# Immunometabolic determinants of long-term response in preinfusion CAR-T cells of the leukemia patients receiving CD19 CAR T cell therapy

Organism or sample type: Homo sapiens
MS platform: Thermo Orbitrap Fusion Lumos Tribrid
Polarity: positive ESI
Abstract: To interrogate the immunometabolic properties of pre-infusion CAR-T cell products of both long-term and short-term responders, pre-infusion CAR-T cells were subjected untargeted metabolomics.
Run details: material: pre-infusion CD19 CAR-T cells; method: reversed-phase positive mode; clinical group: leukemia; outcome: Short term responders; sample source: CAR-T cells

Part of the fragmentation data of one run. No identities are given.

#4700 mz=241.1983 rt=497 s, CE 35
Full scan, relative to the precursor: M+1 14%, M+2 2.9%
up to 15%: 59.0312 62.9897 115.0573 116.0526 117.0521 131.9743 214.1701 | 15 to 50%: 76.0256 76.0295 94.0362 94.0399 | over 50%: 75.0261 93.0366

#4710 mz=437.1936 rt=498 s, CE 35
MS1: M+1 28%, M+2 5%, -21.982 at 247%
up to 15%: 303.1206 | over 50%: 437.1938

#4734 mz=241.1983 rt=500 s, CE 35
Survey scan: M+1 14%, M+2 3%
up to 15%: 76.0293 77.0417 94.0399 115.0573 117.0522 117.0561 214.1684 | 15 to 50%: 76.0256 94.0361 116.0526 | over 50%: 75.0260 93.0366

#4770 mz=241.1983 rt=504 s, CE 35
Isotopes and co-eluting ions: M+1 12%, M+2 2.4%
up to 15%: 59.0310 76.0293 115.0572 116.0525 117.0520 214.1700 | 15 to 50%: 76.0255 94.0361 94.0398 | over 50%: 75.0260 93.0365

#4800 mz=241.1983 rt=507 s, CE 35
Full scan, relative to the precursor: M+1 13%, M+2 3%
up to 15%: 77.0415 115.0572 213.1670 | 15 to 50%: 116.0525 241.1986 | over 50%: 75.0259 93.0365

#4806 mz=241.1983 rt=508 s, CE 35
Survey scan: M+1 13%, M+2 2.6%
up to 15%: 59.0311 76.0293 115.0573 116.0525 116.0607 117.0521 119.0523 214.1701 224.1913 | 15 to 50%: 76.0255 94.0361 94.0398 | over 50%: 75.0260 93.0365

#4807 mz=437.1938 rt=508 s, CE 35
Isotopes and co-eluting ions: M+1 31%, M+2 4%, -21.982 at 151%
up to 15%: 303.1205 | over 50%: 437.1937

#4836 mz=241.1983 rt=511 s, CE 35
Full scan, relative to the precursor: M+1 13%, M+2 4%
up to 15%: 115.0573 213.1670 | 15 to 50%: 116.0525 241.1986 | over 50%: 75.0260 93.0366

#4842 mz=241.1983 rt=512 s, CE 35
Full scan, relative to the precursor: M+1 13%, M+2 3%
up to 15%: 62.9896 76.0294 77.0417 115.0573 117.0521 117.0562 214.1691 | 15 to 50%: 76.0256 94.0361 94.0399 116.0526 | over 50%: 75.0260 93.0366

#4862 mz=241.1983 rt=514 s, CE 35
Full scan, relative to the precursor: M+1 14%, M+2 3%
up to 15%: 76.0294 94.0398 114.9563 117.0547 118.0495 121.0489 202.1088 215.1640 | 15 to 50%: 75.0259 76.0255 93.0365 94.0361 | over 50%: 77.0228 95.0333

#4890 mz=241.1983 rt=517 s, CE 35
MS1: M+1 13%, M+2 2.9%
up to 15%: 59.0312 62.9897 115.0574 119.0525 213.1671 | 15 to 50%: 116.0527 | over 50%: 75.0261 93.0367 241.1985

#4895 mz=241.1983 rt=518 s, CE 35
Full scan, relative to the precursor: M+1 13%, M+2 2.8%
up to 15%: 76.0294 77.0417 115.0573 117.0521 117.0562 214.1701 | 15 to 50%: 76.0256 94.0361 94.0399 116.0526 | over 50%: 75.0260 93.0366

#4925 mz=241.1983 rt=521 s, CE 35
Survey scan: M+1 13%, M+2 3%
up to 15%: 59.0311 62.9896 115.0573 119.0523 213.1671 | 15 to 50%: 116.0526 | over 50%: 75.0260 93.0366 241.1987

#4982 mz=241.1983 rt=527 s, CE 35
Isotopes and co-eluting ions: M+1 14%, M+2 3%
up to 15%: 62.9896 77.0416 115.0573 119.0522 213.1670 | 15 to 50%: 116.0525 | over 50%: 75.0260 93.0365 241.1985

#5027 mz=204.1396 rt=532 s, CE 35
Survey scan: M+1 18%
up to 15%: 119.1203 120.0808 147.0677 147.1042 163.8858 174.0913 | 15 to 50%: 188.1072 189.1150 | over 50%: 204.1384

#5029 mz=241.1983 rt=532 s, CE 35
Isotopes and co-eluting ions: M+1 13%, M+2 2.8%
up to 15%: 59.0310 62.9896 115.0572 119.0522 129.0729 213.1670 | 15 to 50%: 116.0525 | over 50%: 75.0259 93.0365 241.1984

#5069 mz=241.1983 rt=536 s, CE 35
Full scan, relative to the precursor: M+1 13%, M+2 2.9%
up to 15%: 55.0541 59.0310 61.0103 62.9895 119.0522 129.0729 | 15 to 50%: 115.0572 116.0525 213.1669 | over 50%: 75.0259 93.0365 241.1984

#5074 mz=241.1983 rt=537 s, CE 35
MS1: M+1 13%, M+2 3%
up to 15%: 76.0293 115.0572 116.0568 116.0606 117.0520 117.0561 119.0522 214.1699 | 15 to 50%: 76.0255 94.0360 94.0398 116.0525 | over 50%: 75.0259 93.0365

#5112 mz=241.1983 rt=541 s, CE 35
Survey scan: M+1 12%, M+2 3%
up to 15%: 55.0542 59.0311 69.0698 95.0855 119.0524 129.0731 133.0679 231.1778 | 15 to 50%: 115.0574 116.0526 213.1671 | over 50%: 75.0261 93.0366 241.1986

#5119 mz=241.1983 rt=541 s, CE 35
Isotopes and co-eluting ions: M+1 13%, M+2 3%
up to 15%: 94.0399 116.0569 116.0608 117.0522 119.0523 213.1670 | 15 to 50%: 76.0256 76.0294 94.0361 115.0573 116.0526 214.1700 | over 50%: 75.0260 93.0366

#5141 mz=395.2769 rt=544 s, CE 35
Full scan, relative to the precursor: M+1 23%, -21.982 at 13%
up to 15%: 75.0260 81.0697 184.0726 242.7253 287.2213 313.1292 331.1385 331.7582 362.1168 | over 50%: 395.2770

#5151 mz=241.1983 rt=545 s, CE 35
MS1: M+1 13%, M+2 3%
up to 15%: 55.0541 59.0310 77.0416 95.0853 119.0521 129.0729 133.0677 231.1777 | 15 to 50%: 115.0572 116.0524 213.1668 | over 50%: 75.0259 93.0364 241.1983

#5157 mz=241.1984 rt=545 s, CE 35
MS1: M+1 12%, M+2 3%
up to 15%: 55.0542 59.0311 116.0525 116.0568 116.0607 119.0522 | 15 to 50%: 76.0256 76.0293 94.0361 94.0399 115.0573 214.1697 | over 50%: 75.0260 93.0365

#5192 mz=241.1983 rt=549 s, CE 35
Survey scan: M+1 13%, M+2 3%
up to 15%: 55.0542 76.0294 116.0525 119.0522 213.1673 | 15 to 50%: 76.0256 94.0361 94.0399 115.0573 116.0568 116.0608 214.1698 | over 50%: 75.0260 93.0366

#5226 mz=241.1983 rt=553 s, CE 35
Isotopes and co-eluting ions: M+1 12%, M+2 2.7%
up to 15%: 76.0293 116.0524 119.0522 129.0728 213.1671 | 15 to 50%: 76.0255 94.0360 94.0398 115.0572 116.0567 116.0607 214.1698 | over 50%: 75.0259 93.0365

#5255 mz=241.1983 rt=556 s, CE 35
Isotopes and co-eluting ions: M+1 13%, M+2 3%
up to 15%: 55.0541 59.0310 61.0103 77.0416 119.0522 129.0729 133.0678 231.1777 | 15 to 50%: 75.0259 115.0572 116.0525 213.1669 | over 50%: 93.0365 241.1984

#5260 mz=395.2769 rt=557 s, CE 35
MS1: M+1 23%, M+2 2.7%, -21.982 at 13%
over 50%: 395.2769

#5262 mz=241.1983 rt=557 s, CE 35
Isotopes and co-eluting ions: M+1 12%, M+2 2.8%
up to 15%: 55.0541 59.0311 76.0294 94.0399 119.0524 133.0680 | 15 to 50%: 76.0255 94.0361 116.0568 116.0608 214.1698 | over 50%: 75.0260 93.0365 115.0573

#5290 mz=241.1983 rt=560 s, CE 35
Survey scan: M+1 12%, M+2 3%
up to 15%: 55.0541 69.0697 77.0415 81.0697 95.0854 116.0524 119.0521 129.0729 133.0677 213.1669 | 15 to 50%: 75.0259 115.0572 | over 50%: 93.0364 241.1985

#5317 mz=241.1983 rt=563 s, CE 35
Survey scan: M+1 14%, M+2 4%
up to 15%: 55.0541 59.0310 69.0697 77.0415 95.0853 116.0525 119.0521 129.0728 133.0678 213.1670 | 15 to 50%: 115.0572 | over 50%: 75.0259 93.0365 241.1985

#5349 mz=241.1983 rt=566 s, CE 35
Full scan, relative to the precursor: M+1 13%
up to 15%: 59.0311 62.9896 116.0525 119.0523 129.0729 213.1670 | 15 to 50%: 115.0572 | over 50%: 75.0260 93.0365 241.1985

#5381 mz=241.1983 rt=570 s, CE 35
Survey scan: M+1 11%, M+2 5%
up to 15%: 59.0310 61.0102 81.0697 116.0524 119.0521 129.0732 200.0929 213.1670 | 15 to 50%: 115.0572 | over 50%: 75.0259 93.0364 241.1985

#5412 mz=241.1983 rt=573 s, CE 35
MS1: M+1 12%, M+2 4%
up to 15%: 55.0541 59.0310 67.0541 77.0416 81.0697 95.0855 116.0525 119.0524 129.0732 213.1669 | 15 to 50%: 115.0572 | over 50%: 75.0259 93.0365 241.1985

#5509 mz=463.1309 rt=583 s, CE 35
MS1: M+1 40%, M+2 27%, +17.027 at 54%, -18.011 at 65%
up to 15%: 73.0467 91.0573 149.0448 167.0553 227.0223 281.0511 283.0305 297.0829 371.1009 | 15 to 50%: 285.0098 355.0703 | over 50%: 223.0638 225.0430 299.0620

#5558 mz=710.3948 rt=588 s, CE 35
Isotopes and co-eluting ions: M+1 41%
over 50%: 119.9342 144.0034 147.1893 184.0741 219.9812 309.9265 393.3048 489.5517 539.6801 612.6313 695.9298 710.3964

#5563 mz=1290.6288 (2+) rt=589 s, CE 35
up to 15%: 337.0239 393.0866 469.1177 582.2468 638.3088 654.3322 1273.6031 | 15 to 50%: 525.1805 581.2433 | over 50%: 637.3057

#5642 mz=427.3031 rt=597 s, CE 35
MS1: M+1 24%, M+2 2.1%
up to 15%: 427.2344 427.3708 | over 50%: 427.3033

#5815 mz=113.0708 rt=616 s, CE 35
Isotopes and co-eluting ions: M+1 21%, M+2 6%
up to 15%: 56.0493 58.0650 68.0493 70.0650 71.0602 71.0683 84.0806 85.0759 86.0599 95.0602 96.0806 | 15 to 50%: 54.0337 113.0707 | over 50%: 83.0602

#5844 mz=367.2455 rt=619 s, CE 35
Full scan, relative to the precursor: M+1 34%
up to 15%: 89.0051 123.0800 295.9282 316.0947 325.9855 | over 50%: 367.2458

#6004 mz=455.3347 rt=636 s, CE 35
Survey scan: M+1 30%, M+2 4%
up to 15%: 149.6166 149.6259 | over 50%: 455.3346

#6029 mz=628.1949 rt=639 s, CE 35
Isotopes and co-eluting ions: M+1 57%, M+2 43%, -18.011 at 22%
up to 15%: 149.0450 167.0555 297.0831 445.1217 | 15 to 50%: 91.0573 223.0641 225.0434 281.0515 299.0625 359.0295 429.0891 | over 50%: 285.0104 355.0707 371.1021

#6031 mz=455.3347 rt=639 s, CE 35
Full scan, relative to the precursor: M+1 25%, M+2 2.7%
up to 15%: 455.2247 | over 50%: 455.3346

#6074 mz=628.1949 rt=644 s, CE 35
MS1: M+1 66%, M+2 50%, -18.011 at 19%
up to 15%: 91.0572 149.0452 268.9787 281.0511 297.0822 445.1209 | 15 to 50%: 223.0638 225.0432 285.0100 299.0621 359.0290 429.0892 | over 50%: 355.0704 371.1017

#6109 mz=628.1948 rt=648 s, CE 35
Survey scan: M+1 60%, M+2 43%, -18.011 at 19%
up to 15%: 149.0448 268.9784 297.0829 445.1213 | 15 to 50%: 91.0572 223.0637 225.0431 281.0514 299.0622 359.0289 429.0891 | over 50%: 285.0099 355.0702 371.1016

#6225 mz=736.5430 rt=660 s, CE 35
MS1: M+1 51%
up to 15%: 224.2498 224.2625 461.4153 645.4482 | 15 to 50%: 185.0780 309.2810 663.4604 718.7955 | over 50%: 184.0749

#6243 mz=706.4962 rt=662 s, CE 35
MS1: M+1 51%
up to 15%: 223.0660 285.0121 299.0651 355.0736 359.0308 371.1043 | 15 to 50%: 327.0813 383.1444 551.3342 607.3973 | over 50%: 184.0750 439.2078 495.2710 663.4608

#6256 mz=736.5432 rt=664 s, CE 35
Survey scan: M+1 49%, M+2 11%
up to 15%: 88.0964 298.0543 432.2274 470.2987 584.0897 712.0891 | 15 to 50%: 185.0781 186.0785 298.3270 309.2821 718.7979 | over 50%: 184.0750

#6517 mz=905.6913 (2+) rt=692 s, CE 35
up to 15%: 149.6135 149.6300 604.5394 605.5472 605.9186 | 15 to 50%: 149.6219 265.2530 283.2636 310.2827 606.5554 902.5563 1210.8264 1211.8262 | over 50%: 309.2794

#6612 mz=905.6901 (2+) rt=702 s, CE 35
up to 15%: 149.6155 149.6238 310.2825 603.5334 1211.8228 | 15 to 50%: 265.2528 283.2633 604.5381 605.5490 605.9155 606.5540 902.5548 1210.8236 | over 50%: 309.2790

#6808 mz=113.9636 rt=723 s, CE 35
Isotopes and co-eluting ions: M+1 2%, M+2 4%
up to 15%: 58.9978 72.0807 72.9371 73.0468 80.0343 82.0137 83.0603 91.0010 91.0573 100.0244 | 15 to 50%: 62.0238 | over 50%: 71.0291

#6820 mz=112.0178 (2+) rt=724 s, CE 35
up to 15%: 70.0651 75.9353 98.0072 100.5100 115.9642 118.9674 134.9726 135.9702 | 15 to 50%: 79.4978 89.0020 100.0112 117.9596 | over 50%: 88.5032 116.9620

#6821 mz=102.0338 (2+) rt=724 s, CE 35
up to 15%: 56.0494 58.0650 59.0602 60.0442 61.0282 61.0395 76.5150 88.0230 90.5257 | 15 to 50%: 70.0124 | over 50%: 56.9647 58.5045 67.5097 79.0177

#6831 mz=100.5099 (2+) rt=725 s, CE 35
up to 15%: 55.0416 56.0494 57.0447 59.0492 72.0443 77.0417 83.0239 | 15 to 50%: 59.0603 60.0443 | over 50%: 58.0525 72.0681

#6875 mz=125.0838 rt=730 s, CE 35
15 to 50%: 56.0495 88.8653 97.0763 114.8605 | over 50%: 60.9576 81.0143 81.0464 82.0498 90.0195 97.0415 107.0606 125.0823

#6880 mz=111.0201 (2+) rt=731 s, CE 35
up to 15%: 79.4977 87.0040 87.5055 100.0111 | 15 to 50%: 83.0602 97.0094 99.5122 113.9636 116.9618 116.9718 133.9746 | over 50%: 88.0042 88.5031 115.9640

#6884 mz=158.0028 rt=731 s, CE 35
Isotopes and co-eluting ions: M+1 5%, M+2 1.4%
up to 15%: 60.9864 112.0758 120.0236 130.0080 148.0186 158.0026 | over 50%: 78.9970 97.0076 106.9920 125.0026

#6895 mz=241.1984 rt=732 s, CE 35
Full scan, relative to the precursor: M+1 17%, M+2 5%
up to 15%: 57.8949 59.0311 77.0417 115.0572 116.0526 117.0507 119.0520 152.9632 185.0498 199.9963 213.1668 | over 50%: 75.0259 93.0365 241.1985

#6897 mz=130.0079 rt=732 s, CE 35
up to 15%: 74.9976 78.9969 84.0443 86.0063 90.9476 96.0092 108.9582 111.9683 112.9667 | 15 to 50%: 72.9370 77.9987 97.0075 | over 50%: 87.0040 113.9636

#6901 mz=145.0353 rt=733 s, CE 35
up to 15%: 60.9864 75.0261 93.0366 99.0033 99.0918 103.9556 104.0087 117.1023 145.0356 | 15 to 50%: 62.9290 78.9970 97.0076 121.9663 | over 50%: 122.0193

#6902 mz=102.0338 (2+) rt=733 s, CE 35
up to 15%: 58.0651 | 15 to 50%: 56.0494 60.0443 61.0283 61.0396 70.0125 74.0600 76.5151 88.0231 149.6198 | over 50%: 56.9647 58.5046 67.5098 79.0178
